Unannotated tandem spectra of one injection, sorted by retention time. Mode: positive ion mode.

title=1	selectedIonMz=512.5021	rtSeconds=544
512.4996 94
509.6875 9
509.3498 8
467.3837 8
446.3098 8
412.3261 9
382.3282 12
381.3516 7
344.2151 7
343.2163 7
327.2250 13
312.3057 12
311.3346 8
311.2950 9
284.3083 7
284.2680 34
283.2632 100
282.8868 7
278.0461 7
275.2805 7
274.2737 20
270.9288 7
257.2695 22
256.2654 98
246.2441 7
245.9946 9
228.2311 39
212.2492 8
211.0980 8
182.0205 7
165.1144 10
137.1424 7
111.1224 8
109.1010 9
102.0950 9
59.0337 8
$$$$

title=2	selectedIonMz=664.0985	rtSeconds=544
664.1022 100
662.4598 14
661.3287 9
651.4291 14
615.7299 10
613.8618 10
563.3804 15
491.3292 10
477.2932 10
469.7806 10
453.2599 10
441.3428 10
425.7713 9
395.7637 10
389.2549 16
388.2312 10
373.2206 16
367.2754 9
360.2120 10
359.7255 9
351.2249 9
345.2043 10
344.1893 11
337.1810 10
317.2080 9
312.3022 10
300.8302 9
273.2144 9
226.9518 9
186.1445 10
184.8871 10
164.9255 10
144.0791 12
117.0934 10
$$$$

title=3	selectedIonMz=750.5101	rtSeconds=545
750.5089 100
747.4708 3
737.9518 4
732.8251 3
713.9885 3
694.1133 4
683.7299 4
665.4490 4
626.2522 4
618.2336 3
594.3780 4
542.3242 3
537.0132 4
534.8364 3
527.3278 6
498.3030 4
454.7787 4
439.7616 3
437.2406 3
397.2404 3
363.1972 3
353.2099 4
302.1593 3
297.1660 4
273.1851 3
259.1490 4
210.1143 4
186.8885 3
186.1256 4
179.1222 4
178.1391 4
176.1415 3
157.1198 3
144.0783 3
117.0910 5
63.0845 3
$$$$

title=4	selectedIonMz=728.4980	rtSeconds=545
728.4966 100
714.1000 3
707.4750 3
686.4336 3
676.6679 3
651.6526 3
621.4055 3
600.2554 2
565.3661 3
563.3767 3
545.3607 3
487.3188 4
483.2835 3
482.7568 3
461.2834 2
447.7349 2
447.3000 4
417.7695 3
400.2335 2
393.2053 3
390.2151 3
389.2546 5
373.2326 3
342.7820 2
317.2082 3
313.2039 3
278.1722 3
186.1228 2
184.8868 2
176.1373 4
175.1535 3
175.1344 6
133.0872 3
117.0901 5
108.0901 3
101.0992 3
$$$$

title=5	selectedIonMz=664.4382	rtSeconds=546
664.4373 100
662.0764 7
661.4664 9
659.2258 7
655.3930 9
643.3970 10
627.3770 9
607.7452 7
604.9598 8
581.3688 7
580.3901 7
527.3460 7
507.3432 7
504.3360 6
492.3081 7
477.3297 9
456.2850 8
447.2955 15
438.7932 9
437.1973 7
431.7732 7
404.2165 7
395.2499 7
390.2112 7
386.1616 7
374.2191 8
351.7394 8
348.7853 7
343.2204 6
275.2028 7
180.1053 9
157.1062 8
135.0275 9
134.0890 7
115.0715 7
$$$$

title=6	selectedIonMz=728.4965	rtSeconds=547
728.4969 100
726.7861 2
708.0891 2
701.3394 2
697.4409 2
685.4283 2
679.4567 5
672.7960 2
668.4355 2
625.0178 2
564.3873 2
506.3352 2
505.3311 2
471.8258 2
447.2887 3
431.2606 2
389.2512 4
368.7174 2
361.2433 2
330.2525 2
313.2087 2
255.1487 2
233.1721 2
210.1190 2
199.1260 2
137.1083 2
133.0862 4
117.0915 3
$$$$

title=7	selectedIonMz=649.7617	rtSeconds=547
649.7619 100
647.7363 9
647.0580 14
615.3805 11
585.8534 14
562.3624 10
553.3194 12
525.3343 8
520.3486 8
490.3165 9
468.3131 8
460.2943 9
447.2932 8
418.2372 8
417.7639 8
415.2706 8
410.2463 8
404.7366 9
403.2262 8
402.2687 9
396.2411 8
393.2113 12
373.2317 12
371.2328 9
262.8718 10
252.8750 10
233.1709 12
186.1230 9
184.8906 9
172.1255 8
150.1143 8
144.0844 10
117.0914 8
115.0777 8
103.0757 9
87.0451 10
$$$$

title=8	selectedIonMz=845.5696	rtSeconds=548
845.5698 100
842.5610 4
842.3813 4
841.9152 4
839.9206 5
837.6694 5
820.5201 4
797.5101 6
793.1008 5
767.4686 5
758.0253 4
757.4999 5
680.9160 5
676.7568 4
622.4230 4
535.1450 4
505.3070 4
433.2829 4
412.8193 4
405.2407 4
403.8652 4
391.2293 4
383.7278 4
330.8842 4
325.3145 4
282.8705 4
263.1490 4
245.1694 4
204.0925 4
197.1118 4
188.1054 6
187.1143 4
159.1562 5
158.0946 4
151.0852 4
133.0863 4
$$$$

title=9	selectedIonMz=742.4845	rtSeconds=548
742.4863 100
740.9689 11
716.4134 12
694.4544 12
689.1107 13
688.1091 13
682.7847 12
664.1047 13
638.4201 11
628.3937 12
592.8707 13
590.4192 12
583.8754 11
583.4166 12
564.8448 24
542.3362 11
526.6711 13
507.3391 14
505.3412 15
479.2866 11
476.1408 19
462.3395 12
433.2371 14
421.2634 11
390.2272 18
372.2645 12
343.6994 11
273.1851 13
209.1302 13
195.0834 12
175.1336 18
173.0971 12
166.0916 21
157.1013 12
145.1267 12
133.0837 16
$$$$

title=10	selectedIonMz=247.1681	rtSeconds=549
245.1384 5
219.0867 4
207.1513 9
189.1075 6
187.0763 6
184.8858 5
177.1511 9
166.1073 9
165.1151 11
163.1029 7
156.0740 8
152.0605 10
150.0851 8
149.0898 10
148.0880 34
125.0909 33
124.0879 100
109.0659 9
107.0619 11
106.0906 11
104.0610 5
97.0451 7
89.0936 7
86.8728 7
83.0596 9
$$$$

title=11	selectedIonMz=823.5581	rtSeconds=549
823.5579 100
821.8593 3
821.6575 3
821.5253 5
820.7348 3
820.5355 5
820.1931 5
818.9553 4
816.0021 2
759.0112 2
742.4744 3
712.8849 3
678.2681 3
661.4516 3
620.4261 3
578.3586 3
535.3476 3
521.3355 3
517.2473 3
478.2951 2
445.3284 3
405.2515 5
353.2216 3
313.2189 2
251.1792 2
223.1394 2
197.1101 2
194.1157 3
186.1251 3
157.1003 3
144.9879 2
133.0896 5
125.8408 3
117.0908 3
108.0882 3
97.0686 4
$$$$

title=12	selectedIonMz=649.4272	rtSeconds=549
649.4259 100
647.7057 7
645.3710 7
638.4205 7
614.4146 10
563.4240 7
563.3765 10
557.3686 7
555.3463 7
527.3262 10
526.3395 7
524.3076 8
516.8882 6
505.8271 8
451.2632 11
449.2595 7
440.2626 12
411.2820 8
389.2512 6
371.2106 7
359.1947 7
353.1992 7
352.2247 7
342.7420 8
313.2038 7
313.0198 7
288.1577 6
282.8238 7
265.2657 7
216.9263 9
193.0480 7
133.0862 6
108.0841 7
99.0806 11
$$$$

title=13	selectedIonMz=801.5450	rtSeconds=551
801.5470 100
799.4908 5
796.3571 3
795.9941 2
742.8265 2
740.5093 2
727.8082 2
651.4229 4
621.4091 2
614.3899 3
571.8593 2
563.3763 3
491.3174 4
459.2458 2
455.2712 2
447.2896 2
446.7148 2
445.2696 3
419.2677 4
389.2549 3
371.2402 2
331.2143 3
299.1848 2
221.1411 2
215.1119 2
203.0970 2
177.1140 2
176.0943 2
175.1320 5
147.1044 2
117.0898 3
$$$$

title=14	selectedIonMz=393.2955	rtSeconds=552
393.2938 64
391.3408 7
391.1910 8
379.3181 7
378.2194 8
352.2447 7
351.2194 7
347.1977 10
331.1180 9
329.2396 7
320.1057 10
315.1915 7
309.1852 7
309.0768 9
301.2046 8
289.1424 8
256.8742 8
249.1118 7
224.8725 9
211.9036 7
211.0825 8
209.1288 9
206.1183 10
187.0723 9
184.8926 9
177.1207 10
162.0523 7
156.9857 9
154.1220 7
151.0290 11
150.0282 14
149.0234 100
121.0273 7
108.0854 10
72.9256 8
46.9818 7
$$$$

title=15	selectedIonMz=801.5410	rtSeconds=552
801.5406 100
799.4727 7
798.5016 3
751.8169 4
746.4832 4
663.7316 3
652.4233 4
607.3841 4
597.8728 3
593.3895 3
579.3533 3
535.3393 3
513.3132 4
506.3423 4
503.3340 3
497.2490 3
493.2542 4
477.7963 4
454.2888 3
448.3101 3
446.2800 3
439.2757 3
336.1871 3
325.1582 3
323.0396 3
316.6685 3
304.8624 3
303.1606 3
186.1267 3
173.0227 3
158.1086 3
157.1227 3
154.1097 3
$$$$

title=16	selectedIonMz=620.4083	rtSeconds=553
620.4069 47
617.4272 6
563.3734 7
559.0182 7
558.0162 23
541.0173 10
540.0033 100
478.9818 6
477.9892 28
475.9891 22
457.9796 12
455.9852 12
415.9698 19
413.9805 6
413.2673 6
393.9672 16
373.9648 7
371.9633 6
370.2206 5
367.2240 7
352.9385 6
351.9561 9
349.9598 6
349.1813 7
331.9523 15
329.9590 8
311.9463 9
308.9318 7
290.9222 8
289.9464 9
287.9484 7
274.9359 7
267.9420 5
247.9299 6
168.0029 6
125.9940 7
$$$$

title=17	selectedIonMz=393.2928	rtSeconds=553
393.2936 11
391.3535 4
391.2845 4
374.1563 4
349.2240 7
345.2995 5
345.1998 3
336.3376 3
329.6880 5
313.1770 5
301.2195 5
301.1298 4
283.1707 6
281.1648 9
279.1508 3
265.1614 4
257.0761 6
256.0413 5
239.1368 5
233.0796 5
222.0713 4
218.0841 5
217.1176 5
216.1096 5
206.1167 5
193.1170 7
192.0987 5
184.8857 4
184.0191 5
166.9258 6
150.0273 6
149.0220 100
142.9559 4
121.0269 13
120.9413 4
107.9668 5
$$$$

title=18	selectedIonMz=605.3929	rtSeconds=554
605.3930 100
603.4125 10
602.8754 7
595.3660 8
576.8724 8
574.3779 6
563.3679 6
538.3198 11
519.8243 6
519.3395 6
505.3312 7
503.3234 7
479.2711 9
435.2555 10
425.2818 6
395.2604 6
389.2491 12
383.7418 6
379.7218 6
377.1997 7
375.2321 8
372.2333 7
352.2009 7
333.0172 7
331.2007 7
273.1845 7
217.1047 6
205.1380 6
177.1107 9
158.9583 9
131.0726 7
117.0897 6
89.0585 7
$$$$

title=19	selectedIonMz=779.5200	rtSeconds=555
779.5203 100
777.8466 4
777.5517 4
777.4998 5
777.1657 15
776.8319 13
776.4964 20
776.1625 12
772.5818 3
767.4937 2
761.8445 2
758.8083 2
722.4729 4
698.4363 3
679.4644 3
665.4385 3
655.4398 3
621.4093 4
609.3843 4
563.3675 3
524.6486 3
505.3380 3
447.2907 3
445.4054 3
389.2505 4
375.2234 3
313.2260 3
263.1741 3
255.1584 2
223.1330 2
210.1085 3
170.1049 3
118.0985 3
117.0893 9
108.0886 3
97.0671 3
$$$$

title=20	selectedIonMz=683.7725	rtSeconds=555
683.7742 100
682.0728 7
680.7553 4
637.4001 5
628.7282 5
609.3860 4
606.8793 4
584.8781 4
570.8424 4
551.3301 4
549.3450 4
548.9332 4
525.7511 4
498.3225 4
477.2858 5
469.2788 4
440.2595 4
431.2921 4
431.2426 4
388.7351 4
383.1034 4
365.2363 4
357.1537 4
349.1766 5
333.8119 4
331.2056 6
307.8103 5
302.1619 4
275.1422 5
255.0591 4
173.0982 5
158.9632 5
147.0612 6
133.0842 7
95.0835 5
$$$$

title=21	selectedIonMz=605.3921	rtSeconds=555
605.3912 100
603.1142 9
602.4553 9
595.3766 9
571.2659 9
548.9102 8
519.3244 9
519.0629 14
518.8273 8
467.2999 9
446.2641 8
410.2241 8
409.2517 9
403.2681 9
403.2347 8
391.2256 9
375.2297 10
363.1944 8
346.2062 8
252.1561 13
249.2540 8
225.0584 8
202.0441 8
184.8894 8
177.1071 8
176.0309 9
151.0781 9
136.0602 8
108.0886 9
99.0830 11
89.0566 9
$$$$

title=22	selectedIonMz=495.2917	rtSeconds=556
495.2935 100
493.3204 9
492.5129 9
492.4555 10
477.8182 11
455.3405 15
449.3157 12
447.2344 13
442.7997 12
434.2283 12
433.3671 12
401.8322 10
363.8003 9
352.2342 9
345.8979 10
333.2601 9
329.2440 12
302.8223 12
297.1310 14
284.8173 10
271.0920 10
257.1525 10
250.0801 9
240.8520 10
226.9411 10
225.9779 9
225.0226 9
219.0627 9
211.1125 10
186.8940 9
184.9802 15
184.8877 33
179.1064 12
162.9106 10
158.9590 23
120.0770 9
$$$$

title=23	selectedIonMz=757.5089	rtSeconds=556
757.5098 100
755.4414 3
711.4457 2
709.4573 3
699.1312 3
684.5585 2
683.4013 3
667.4153 3
629.8813 3
629.3934 3
622.4166 2
621.4017 3
592.3644 3
563.3752 4
520.3289 2
509.7577 3
506.8146 2
484.7840 3
454.7885 3
447.2854 5
445.2677 2
427.2195 3
393.2044 3
389.2434 3
337.1113 2
324.1794 4
206.1340 2
175.1303 5
166.0938 4
157.1241 4
144.0749 6
137.1035 6
117.0908 3
101.0959 3
99.0793 2
79.0639 2
$$$$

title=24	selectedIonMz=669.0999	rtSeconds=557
669.1014 100
667.3947 11
667.1219 6
667.0565 5
666.3942 8
664.4341 6
643.9430 5
610.3771 5
603.5596 5
569.8660 5
550.4784 5
491.3081 5
490.8739 6
477.2902 7
454.7858 5
445.2803 5
440.2755 5
418.2435 7
395.7471 5
382.1122 5
257.1338 8
234.1767 5
173.0895 5
$$$$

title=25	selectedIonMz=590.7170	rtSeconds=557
590.7161 100
588.3670 10
563.3591 11
559.3513 9
555.3199 10
526.3295 10
525.8386 9
507.3122 13
505.3246 14
490.3015 9
468.2822 10
448.2947 10
447.2886 10
440.2815 9
425.2700 10
410.2426 15
389.2458 13
380.7213 10
375.2226 10
333.1881 10
327.0982 10
323.2196 9
247.1717 10
227.8199 11
221.0004 10
184.8913 20
175.1303 10
160.9195 10
157.1017 9
117.0296 11
$$$$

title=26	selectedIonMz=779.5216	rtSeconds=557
779.5244 100
777.5403 4
777.4943 9
777.1799 13
776.8245 11
776.5028 17
776.1762 7
776.0261 4
775.8761 4
775.7852 4
746.8026 5
740.5209 4
732.1434 5
729.8000 5
723.4731 4
722.7869 4
722.4558 4
715.9091 4
708.3389 4
679.5381 4
668.6631 4
547.8544 4
541.2670 4
535.3218 4
491.9139 4
466.8196 5
447.2121 4
433.2545 5
420.2870 4
302.8263 4
284.8092 5
208.1454 4
175.1393 4
161.1112 5
158.9560 3
144.0276 3
$$$$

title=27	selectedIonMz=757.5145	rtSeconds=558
757.5145 100
755.4500 2
738.7914 1
699.3945 1
679.4592 1
622.4152 1
621.4102 2
563.3740 2
549.8362 1
506.3320 1
505.3283 3
503.3127 2
477.2973 3
447.2897 3
446.2756 2
435.3062 1
426.2487 2
414.2361 1
411.2636 2
405.2478 1
401.7286 1
389.2548 2
362.8300 1
331.2114 1
313.1983 1
309.1786 1
295.1668 1
284.8136 1
235.1531 1
184.8886 1
175.1343 2
158.0919 1
117.0905 3
$$$$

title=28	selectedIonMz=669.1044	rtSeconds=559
669.1026 100
667.4016 19
665.4596 8
650.4220 6
645.7411 6
624.7480 6
621.4163 7
585.8795 6
545.3656 6
527.3289 6
519.8323 6
505.8365 6
476.3023 8
463.3123 7
447.2953 16
447.0434 6
438.2935 6
437.2401 7
427.1244 6
424.2667 8
411.7556 10
389.2417 12
382.8890 7
363.2050 7
251.1337 6
188.1059 8
184.8917 12
157.1028 6
144.0718 6
133.0946 6
80.9476 6
$$$$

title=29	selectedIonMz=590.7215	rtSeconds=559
590.7224 100
588.1111 13
550.5470 11
540.3237 12
538.3570 12
507.2560 11
488.3003 11
454.3530 12
447.2855 14
427.1696 11
389.2480 13
353.2175 12
352.7229 12
333.1364 12
327.1692 12
323.1936 11
315.1692 17
313.2115 18
217.0745 11
184.8885 21
153.0825 12
123.1186 11
122.1017 11
117.0911 14
115.0774 12
106.0900 11
$$$$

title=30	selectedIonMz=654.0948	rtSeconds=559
654.0932 100
639.3967 6
634.3247 4
625.3738 5
607.3996 6
600.4088 5
574.9026 4
475.2932 7
447.2839 5
419.2655 7
405.2452 5
403.2401 7
381.7268 7
381.2221 9
373.7408 4
373.2206 8
371.2292 5
367.1902 6
362.1997 5
333.1853 4
289.2133 4
261.1360 5
133.0830 6
117.0925 7
115.0742 9
101.9480 5
$$$$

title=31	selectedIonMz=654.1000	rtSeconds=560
654.0996 100
652.5645 4
651.7499 6
639.3364 4
629.0585 4
625.3707 4
622.4198 4
603.4765 4
563.3585 5
560.4046 4
545.5485 4
509.2723 4
505.3136 7
445.2791 5
403.2513 4
389.2444 4
380.2631 6
373.2643 4
349.1918 5
331.2115 6
284.8210 5
191.1315 5
177.1160 5
157.1192 4
144.0777 4
133.0889 4
118.0941 7
117.0915 10
108.0905 4
99.0828 5
$$$$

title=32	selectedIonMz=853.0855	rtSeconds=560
853.0823 100
846.5096 3
839.2548 3
834.5505 3
811.5366 4
805.4845 3
757.5006 3
753.4968 4
738.4947 3
679.4774 3
656.7652 3
625.0859 3
463.2896 4
462.2810 3
461.2813 3
446.3159 3
416.7842 3
373.2212 4
352.2927 3
267.7295 3
262.8725 3
255.0605 3
244.1651 3
235.1642 3
229.0825 3
224.1656 3
191.1331 3
177.1250 3
175.1426 3
158.1075 3
133.0881 6
133.0372 3
115.0750 3
108.0884 3
89.0619 3
87.0639 3
$$$$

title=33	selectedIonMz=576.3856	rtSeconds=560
576.3816 100
557.1996 9
518.3386 8
480.8125 7
451.9655 7
447.3000 12
437.2405 8
429.7736 9
409.2616 8
405.2552 10
405.2258 7
401.9709 7
396.8735 8
389.2433 15
388.2477 7
327.2371 7
322.2182 7
317.1562 11
313.6997 10
293.1711 8
241.0661 8
227.1189 8
216.0640 8
186.0666 7
170.1002 9
157.1242 8
139.8404 9
99.0868 8
$$$$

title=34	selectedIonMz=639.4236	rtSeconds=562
639.4222 100
636.6751 3
636.4293 4
636.1614 4
635.9079 4
634.4671 3
621.4277 5
591.3970 6
537.3311 4
479.2844 6
431.3015 5
425.7632 3
425.2522 5
424.1542 5
408.2327 3
396.2403 5
389.2496 4
363.2003 5
361.2317 5
346.7920 5
332.2035 3
313.2021 4
309.1810 4
283.2626 6
233.1761 4
220.8799 3
157.1017 4
151.0856 5
143.9369 4
$$$$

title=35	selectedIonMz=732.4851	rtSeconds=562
732.4833 100
730.5644 5
730.4712 7
729.0010 6
715.1017 6
689.1335 6
678.3007 5
678.1246 5
672.7618 5
651.4169 12
628.9150 5
585.3762 5
483.3178 5
477.3141 6
476.8003 8
454.7875 5
419.2717 8
401.0626 5
382.2310 5
377.2281 7
316.1954 7
267.1800 5
252.1691 5
219.7993 6
215.1707 6
210.1151 5
191.1336 8
189.0997 5
184.8889 7
157.1092 5
117.0926 6
108.0872 10
87.0481 5
$$$$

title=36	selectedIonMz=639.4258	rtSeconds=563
639.4230 100
635.8875 3
624.4077 5
622.4193 4
609.3744 4
603.4018 4
563.3768 5
523.9567 3
505.3279 3
483.3200 4
447.2981 5
433.2422 3
421.2357 4
402.2514 5
378.8995 3
375.2372 3
367.2302 4
363.2022 4
335.7018 3
331.2045 6
250.9466 3
234.1804 3
215.1735 3
186.1262 3
151.0880 3
117.0938 10
$$$$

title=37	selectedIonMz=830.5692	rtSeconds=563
830.5696 100
827.9358 4
826.5692 3
810.8798 3
810.5421 3
810.1895 3
780.2449 3
775.5044 3
768.7761 3
758.0379 3
747.1416 4
710.4758 3
709.4476 3
703.8018 4
651.4186 3
563.3795 3
493.0598 4
448.3070 3
447.2947 3
389.2516 4
380.2435 3
371.2362 3
361.2142 5
355.2389 4
303.1909 3
284.8159 3
273.1890 3
257.1920 3
244.8523 3
230.1506 4
178.1238 3
175.1436 5
172.1102 4
140.0708 4
137.1127 4
117.0918 3
$$$$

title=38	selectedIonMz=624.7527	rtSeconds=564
624.7476 20
623.0352 16
622.0313 100
558.0198 5
540.0101 12
477.9890 9
475.9996 3
455.9905 2
415.9710 3
393.9722 4
351.9637 2
289.9453 3
$$$$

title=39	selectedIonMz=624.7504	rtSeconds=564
624.7490 21
623.0341 20
622.0331 100
558.0159 7
541.0139 3
540.0093 12
477.9885 6
475.9980 6
455.9940 4
415.9725 3
413.9793 4
393.9709 3
333.9578 2
331.9569 2
329.9582 2
289.9459 2
204.9779 2
$$$$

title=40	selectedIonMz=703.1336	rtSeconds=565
703.1325 100
701.4743 3
700.1102 3
683.4398 4
682.4389 3
654.7552 4
654.0833 4
651.4374 4
639.4177 3
607.4073 3
596.3795 3
593.3751 3
586.3560 4
579.3735 4
505.3159 4
503.8184 3
482.3002 4
468.3061 4
461.2986 3
446.2853 3
439.2693 4
432.7666 5
411.2527 3
410.2597 4
389.2375 3
333.1899 3
305.1595 3
289.1617 3
269.0746 3
191.1266 4
108.0869 3
102.1055 3
$$$$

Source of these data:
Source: Mus musculus
MS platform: maXis
Time: day of treatment: d3
Material: feces
Treatment: 2FL in drinking water
Treatment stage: Treatment
Method: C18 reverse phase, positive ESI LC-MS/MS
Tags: Metabolomics
